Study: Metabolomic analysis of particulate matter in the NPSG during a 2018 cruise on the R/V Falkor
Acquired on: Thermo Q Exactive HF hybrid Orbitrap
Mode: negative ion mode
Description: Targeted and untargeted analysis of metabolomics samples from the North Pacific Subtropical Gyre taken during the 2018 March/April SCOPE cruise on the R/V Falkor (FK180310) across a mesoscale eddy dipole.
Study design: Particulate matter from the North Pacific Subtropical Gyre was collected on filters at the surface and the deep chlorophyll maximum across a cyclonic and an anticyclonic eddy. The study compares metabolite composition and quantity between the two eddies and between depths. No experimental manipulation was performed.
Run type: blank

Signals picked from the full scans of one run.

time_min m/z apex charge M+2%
2.57 135.030 2.0e5 - -
2.57 67.029 2.0e5 - -
2.57 94.004 2.0e5 - -
2.57 139.050 1.5e5 - -
2.57 84.008 1.5e5 - -
2.57 78.918 1.4e5 - -
2.57 98.035 1.4e5 - -
2.58 60.870 6.5e5 - -
2.58 61.115 6.5e5 - -
2.58 101.060 2.6e5 - -
2.58 214.081 1.6e5 - -
2.58 136.076 1.0e5 - -
2.60 144.056 3.2e5 - -
2.60 160.051 2.1e5 - -
2.60 89.013 1.9e5 - -
2.60 137.035 1.7e5 - -
2.60 174.078 1.6e5 - -
2.60 164.082 1.5e5 - -
2.60 188.094 9.2e4 - -
2.61 157.051 6.9e5 - -
2.61 148.051 6.8e5 - -
2.61 134.035 6.6e5 - -
2.61 133.051 6.2e5 - -
2.61 150.066 5.9e5 - -
2.61 147.067 5.5e5 - -
2.61 163.062 5.2e5 - -
2.61 186.078 4.8e5 - -
2.61 146.035 3.2e5 - -
2.61 216.089 2.8e5 - -
2.61 119.060 2.4e5 - -
2.61 133.040 2.4e5 - -
2.61 213.089 2.1e5 - -
2.61 183.067 2.0e5 - -
2.61 116.024 2.0e5 - -
2.61 225.089 1.5e5 - -
2.61 196.062 1.3e5 - -
2.61 243.100 1.2e5 - -
2.61 133.984 1.2e5 - -
2.61 123.901 1.1e5 - -
2.61 405.214 9.0e4 - -
2.63 190.974 9.8e4 - -
2.64 238.948 1.3e5 - -
2.66 229.108 1.1e5 - -
2.67 174.067 9.5e4 - -
2.69 61.027 2.7e5 - -
2.69 80.011 1.0e5 - -
2.69 166.050 9.6e4 - -
2.71 209.045 1.9e5 - -
2.71 60.974 1.4e5 - -
2.71 162.078 1.4e5 - -
2.72 61.001 7.8e5 - -
2.72 135.067 1.8e5 - -
2.72 247.119 1.3e5 - -
2.75 123.019 1.3e5 - -
2.77 157.086 8.9e4 - -
2.78 60.966 2.8e5 - -
2.78 121.028 2.4e5 - -
2.78 151.039 9.0e4 - -
2.80 227.129 1.2e5 - -
2.80 128.034 1.0e5 - -
2.80 393.214 8.9e4 - -
2.81 114.935 3.1e5 - -
2.81 185.154 1.1e5 - -
2.83 235.119 2.3e5 - -
2.83 335.172 1.9e5 - -
2.83 119.024 1.5e5 - -
2.83 78.918 1.5e5 - -
2.83 61.010 1.3e5 - -
2.84 61.003 2.2e5 - -
2.84 256.236 1.3e5 - -
2.84 113.060 1.3e5 - -
2.86 375.203 1.1e5 - -
2.86 246.930 8.9e4 - -
2.89 227.201 1.1e5 - -
2.89 156.000 1.1e5 - -
2.90 61.027 2.8e5 - -
2.90 365.182 9.0e4 - -
2.94 257.103 1.3e5 - -
2.94 241.108 1.2e5 - -
2.95 65.013 6.8e5 - -
2.95 82.040 6.2e5 - -
2.95 82.029 5.8e5 - -
2.95 60.979 1.5e5 - -
2.95 303.145 1.2e5 - -
2.95 110.024 9.8e4 - -
2.97 96.959 4.8e5 - -
2.97 114.935 3.8e5 - -
2.97 138.066 3.4e5 - -
2.97 124.051 3.1e5 - -
2.97 164.046 1.4e5 - -
2.97 301.166 1.2e5 - -
2.97 110.043 9.6e4 - -
2.98 238.949 1.2e5 - -
2.98 64.000 1.2e5 - -
3.00 139.050 1.5e5 - -
3.00 150.030 1.4e5 - -
3.00 135.067 1.2e5 - -
3.00 94.029 1.1e5 - -
3.00 158.007 9.5e4 - -
3.01 131.035 8.0e5 - -
3.01 118.040 7.9e5 - -
3.01 157.051 6.5e5 - -
3.01 116.024 2.7e5 - -
3.01 119.060 2.4e5 - -
3.01 225.089 2.3e5 - -
3.01 174.067 2.1e5 - -
3.01 227.129 1.0e5 - -
3.03 114.935 4.2e5 - -
3.03 78.918 1.1e5 - -
3.06 140.009 1.2e5 - -
3.06 60.975 9.5e4 - -
3.07 213.073 1.3e5 - -
3.07 80.011 1.1e5 - -
3.09 337.906 7.5e5 - -
3.09 134.981 1.1e5 - -
3.09 133.984 9.3e4 - -
3.10 114.935 4.9e5 - -
3.10 227.347 1.2e5 - -
3.10 157.086 1.1e5 - -
3.10 164.082 1.1e5 - -
3.10 166.050 9.0e4 - -
3.12 215.074 1.2e5 - -
3.12 373.187 9.0e4 - -
3.13 68.013 7.0e5 - -
3.13 116.933 2.3e5 - -
3.13 69.008 2.1e5 - -
3.13 134.960 1.4e5 - -
3.13 139.050 9.4e4 - -
3.17 287.114 8.8e4 - -
3.18 95.979 2.8e5 - -
3.18 315.146 1.2e5 - -
3.18 243.087 9.8e4 - -
3.20 61.009 2.0e5 - -
3.21 61.001 5.8e5 - -
3.21 152.046 1.8e5 - -
3.21 560.876 1.6e5 - -
3.21 331.177 1.5e5 - -
3.21 154.947 9.3e4 - -
3.23 76.969 7.0e5 - -
3.23 61.115 6.1e5 - -
3.23 60.870 5.8e5 - -
3.23 61.004 1.7e5 - -
3.23 64.000 1.1e5 - -
3.23 155.999 1.1e5 - -
3.23 80.011 1.1e5 - -
3.24 191.093 2.1e5 - -
3.26 123.055 7.2e5 - -
3.26 162.066 6.5e5 - -
3.26 146.071 6.2e5 - -
3.26 198.078 6.2e5 - -
3.26 144.056 6.1e5 - -
3.26 175.062 5.9e5 - -
3.26 122.035 5.8e5 - -
3.26 124.051 5.1e5 - -
3.26 189.078 4.8e5 - -
3.26 173.082 4.7e5 - -
3.26 172.062 4.5e5 - -
3.26 213.089 4.4e5 - -
3.26 187.062 4.4e5 - -
3.26 161.046 4.2e5 - -
3.26 185.082 3.9e5 - -
3.26 121.040 3.7e5 - -
3.26 93.008 3.7e5 - -
3.26 203.092 3.5e5 - -
3.26 149.046 3.5e5 - -
3.26 160.051 3.2e5 - -
3.26 201.077 3.1e5 - -
3.26 134.071 3.0e5 - -
3.26 135.055 2.9e5 - -
3.26 210.078 2.7e5 - -
3.26 216.089 2.7e5 - -
3.26 156.056 2.7e5 - -
3.26 165.077 2.5e5 - -
3.26 116.024 2.4e5 - -
3.26 158.072 2.3e5 - -
3.26 200.094 2.3e5 - -
3.26 123.019 1.8e5 - -
3.26 211.073 1.7e5 - -
3.26 164.082 1.5e5 - -
3.26 140.046 1.3e5 - -
3.26 243.100 1.3e5 - -
3.26 203.057 1.1e5 - -
3.27 82.029 7.5e5 - -
3.27 284.268 1.2e5 - -
3.27 305.125 1.2e5 - -
3.29 171.138 1.6e5 - -
3.29 136.076 1.2e5 - -
3.29 166.050 9.1e4 - -
3.30 227.129 1.2e5 - -
3.30 229.144 9.5e4 - -
3.32 78.918 1.3e5 - -
3.32 315.145 1.2e5 - -
3.32 133.984 1.1e5 - -
3.33 84.044 1.6e5 - -
3.33 104.024 1.3e5 - -
3.33 239.106 1.2e5 - -
3.33 84.027 1.2e5 - -
3.33 98.035 1.2e5 - -
3.35 169.069 1.2e5 - -
3.35 275.150 9.4e4 - -
3.36 227.092 1.0e5 - -
3.38 80.964 3.3e5 - -
3.38 69.008 2.3e5 - -
3.38 96.008 1.6e5 - -
3.38 67.029 1.6e5 - -
3.38 92.032 1.4e5 - -
3.38 113.035 1.4e5 - -
3.40 61.017 3.3e5 - -
3.40 172.957 2.4e5 - -
3.41 317.161 2.2e5 - -
3.41 113.060 1.2e5 - -
3.41 227.201 9.5e4 - -
3.43 133.991 6.6e5 - -
3.43 60.957 3.1e5 - -
3.44 157.051 4.6e5 - -
3.44 60.974 2.2e5 - -
3.44 61.009 1.5e5 - -
3.44 263.114 1.2e5 - -
3.46 105.045 7.5e5 - -
3.46 61.027 2.5e5 - -
3.46 61.036 2.1e5 - -
3.46 227.351 2.0e5 - -
3.46 239.140 1.3e5 - -
3.47 157.015 1.4e5 - -
3.47 247.119 1.3e5 - -
3.47 135.944 1.2e5 - -
3.49 331.177 1.1e5 - -
3.50 60.967 1.8e5 - -
3.50 215.074 1.1e5 - -
3.52 60.870 5.3e5 - -
3.52 60.975 1.4e5 - -
3.52 210.059 1.2e5 - -
3.55 227.129 1.3e5 - -
3.58 261.097 2.5e5 - -
3.58 191.093 1.7e5 - -
3.59 65.997 5.2e5 - -
3.59 113.060 1.9e5 - -
3.59 89.023 9.2e4 - -
3.61 159.067 8.0e5 - -
3.61 163.062 7.8e5 - -
3.61 148.051 7.8e5 - -
3.61 131.035 7.7e5 - -
3.61 82.029 7.6e5 - -
3.61 136.051 7.0e5 - -
3.61 68.013 6.8e5 - -
3.61 150.066 6.5e5 - -
3.61 137.035 5.6e5 - -
3.61 107.024 5.5e5 - -
3.61 124.051 5.5e5 - -
3.61 111.055 5.2e5 - -
3.61 175.062 5.1e5 - -
3.61 147.067 5.0e5 - -
3.61 66.009 4.9e5 - -
3.61 110.035 4.4e5 - -
3.61 96.056 4.4e5 - -
3.61 172.062 4.0e5 - -
3.61 108.019 4.0e5 - -
3.61 189.077 3.8e5 - -
3.61 95.024 3.5e5 - -
3.61 90.009 3.3e5 - -
3.61 213.089 3.1e5 - -
3.61 149.046 3.1e5 - -
3.61 111.019 3.1e5 - -
3.61 202.073 2.9e5 - -
3.61 85.028 2.8e5 - -
3.61 116.025 2.7e5 - -
3.61 97.040 2.5e5 - -
3.61 160.051 2.5e5 - -
3.61 216.089 2.5e5 - -
3.61 94.004 2.5e5 - -
3.61 146.035 2.4e5 - -
3.61 133.040 2.2e5 - -
3.61 225.089 2.2e5 - -
3.61 76.987 2.1e5 - -
3.61 156.056 2.1e5 - -
3.61 69.008 2.0e5 - -
3.61 135.067 1.9e5 - -
3.61 74.024 1.9e5 - -
3.61 158.046 1.8e5 - -
3.61 162.078 1.7e5 - -
3.61 228.089 1.7e5 - -
3.61 164.082 1.6e5 - -
3.61 165.077 1.6e5 - -
3.61 183.067 1.6e5 - -
3.61 152.046 1.6e5 - -
3.61 166.061 1.2e5 - -
3.61 123.019 1.2e5 - -
3.61 176.082 9.7e4 - -
3.61 198.956 9.0e4 - -
3.62 93.045 2.7e5 - -
3.64 256.236 1.2e5 - -
3.66 61.010 1.7e5 - -
3.66 134.981 1.3e5 - -
3.67 277.130 6.0e5 - -
3.67 405.213 1.1e5 - -
3.69 190.974 1.2e5 - -
3.70 114.935 3.4e5 - -
3.70 154.947 1.1e5 - -
3.72 60.870 6.1e5 - -
3.72 61.114 6.0e5 - -
3.72 61.027 2.8e5 - -
3.73 213.073 1.2e5 - -
3.76 60.967 1.9e5 - -
3.76 375.203 1.5e5 - -
3.78 82.040 7.1e5 - -
3.78 347.172 1.9e5 - -
3.78 74.024 1.8e5 - -
3.78 238.949 1.3e5 - -
3.79 133.984 1.1e5 - -
3.81 171.067 7.2e5 - -
3.81 134.035 6.2e5 - -
3.81 149.046 2.3e5 - -
3.81 191.093 1.6e5 - -
3.81 108.056 1.4e5 - -
3.81 162.078 1.3e5 - -
3.82 65.013 5.8e5 - -
3.82 163.062 5.2e5 - -
3.82 114.935 2.7e5 - -
3.82 96.008 1.6e5 - -
3.82 278.133 9.7e4 - -
3.82 198.956 8.9e4 - -
3.84 61.010 1.5e5 - -
3.84 275.150 9.1e4 - -
3.87 61.027 1.3e5 - -
3.87 227.201 9.8e4 - -
3.88 171.102 1.7e5 - -
3.88 136.076 1.1e5 - -
3.90 61.004 1.4e5 - -
3.93 60.870 5.9e5 - -
3.93 114.935 3.3e5 - -
3.93 60.974 1.5e5 - -
3.93 227.092 8.9e4 - -
3.95 190.974 1.1e5 - -
3.96 105.045 7.8e5 - -
3.96 122.035 4.3e5 - -
3.96 162.067 3.7e5 - -
3.96 146.071 3.5e5 - -
3.96 198.078 3.2e5 - -
3.96 135.055 1.9e5 - -
3.96 165.077 1.8e5 - -
3.96 305.124 1.5e5 - -
3.96 61.008 1.4e5 - -
3.96 107.037 1.4e5 - -
3.98 391.198 1.5e5 - -
3.98 215.074 9.8e4 - -
3.99 82.029 6.8e5 - -
3.99 173.082 4.1e5 - -
3.99 172.062 3.3e5 - -
3.99 225.089 2.1e5 - -
3.99 60.967 2.1e5 - -
3.99 67.029 1.8e5 - -
3.99 113.035 1.6e5 - -
3.99 60.979 1.4e5 - -
3.99 164.082 1.3e5 - -
3.99 241.108 1.3e5 - -
3.99 229.144 1.1e5 - -
4.01 363.167 1.1e5 - -
4.01 263.114 1.1e5 - -
4.01 154.947 1.0e5 - -
4.02 210.059 1.6e5 - -
4.02 229.108 1.5e5 - -
4.04 66.009 3.0e5 - -
4.04 108.019 2.5e5 - -
4.04 134.071 2.3e5 - -
4.04 227.346 1.8e5 - -
4.04 152.046 1.4e5 - -
4.04 246.930 1.0e5 - -
4.05 82.040 6.6e5 - -
4.05 92.024 6.3e5 - -
4.05 68.013 5.6e5 - -
4.05 81.045 5.5e5 - -
4.05 136.051 5.5e5 - -
4.05 138.066 3.8e5 - -
4.05 124.051 3.5e5 - -
4.05 111.055 3.5e5 - -
4.05 110.035 3.4e5 - -
4.05 149.046 2.9e5 - -
4.05 108.056 2.7e5 - -
4.05 95.024 2.6e5 - -
4.05 200.094 1.6e5 - -
4.05 139.050 1.2e5 - -
4.05 284.268 1.1e5 - -
4.05 278.133 9.7e4 - -
4.07 148.051 7.2e5 - -
4.07 133.051 5.8e5 - -
4.07 159.067 5.7e5 - -
4.07 123.055 5.5e5 - -
4.07 110.975 3.8e5 - -
4.07 202.073 2.4e5 - -
4.07 135.067 2.3e5 - -
4.07 94.029 1.3e5 - -
4.07 389.183 9.6e4 - -
4.08 131.035 7.8e5 - -
4.08 157.051 7.5e5 - -
4.08 163.062 7.1e5 - -
4.08 186.078 5.9e5 - -
4.08 147.067 5.3e5 - -
4.08 90.009 3.2e5 - -
4.08 187.062 3.2e5 - -
4.08 190.073 3.0e5 - -
